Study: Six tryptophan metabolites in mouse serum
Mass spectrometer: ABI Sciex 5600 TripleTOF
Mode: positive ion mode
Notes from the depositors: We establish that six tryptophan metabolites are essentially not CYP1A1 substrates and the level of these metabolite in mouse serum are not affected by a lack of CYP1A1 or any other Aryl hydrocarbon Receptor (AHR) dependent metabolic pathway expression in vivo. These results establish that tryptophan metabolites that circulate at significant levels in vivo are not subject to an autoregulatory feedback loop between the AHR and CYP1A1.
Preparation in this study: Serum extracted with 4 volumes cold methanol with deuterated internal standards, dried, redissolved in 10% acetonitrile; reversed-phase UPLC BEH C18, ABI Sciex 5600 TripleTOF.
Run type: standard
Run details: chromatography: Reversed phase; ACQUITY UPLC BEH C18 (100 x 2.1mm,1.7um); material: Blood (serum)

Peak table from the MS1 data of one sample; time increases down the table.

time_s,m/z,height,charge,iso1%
64,281.0505,9.8e1,-,-
64,371.2032,9.2e1,-,-
64,245.8951,7.6e1,-,-
64,134.0808,7.1e1,-,-
64,130.1591,4.6e1,-,-
64,98.9831,4.6e1,-,-
64,137.0589,4.5e1,-,-
67,80.0492,1.8e2,-,-
67,304.8906,1.1e2,-,-
67,221.1532,5.4e1,-,-
67,61.0282,4.5e1,-,-
67,91.0537,4.4e1,-,-
71,60.0442,2.7e2,-,-
71,371.3146,6.1e1,-,-
76,194.1176,3.0e2,-,-
76,281.8986,1.5e2,-,-
76,315.8840,1.2e2,-,-
76,114.9860,1.0e2,-,-
76,402.8893,9.6e1,-,-
76,170.9156,7.9e1,-,-
79,223.9440,1.2e3,-,-
79,246.9309,1.2e3,-,-
79,129.0122,1.0e3,-,-
79,146.9951,1.0e3,-,-
79,167.9534,9.9e2,-,-
79,97.9941,9.4e2,-,-
79,134.9554,8.9e2,-,-
79,78.7781,8.3e2,-,-
79,145.9869,8.2e2,-,-
79,105.9805,7.6e2,-,-
79,258.9590,6.8e2,-,-
79,150.9508,6.7e2,-,-
79,179.0172,6.6e2,-,-
79,157.0343,5.5e2,-,-
79,121.4995,4.4e2,-,-
79,310.9690,4.3e2,-,-
79,137.9995,4.0e2,-,-
79,246.9667,3.9e2,-,-
79,133.9476,3.8e2,-,-
79,299.9037,3.8e2,-,-
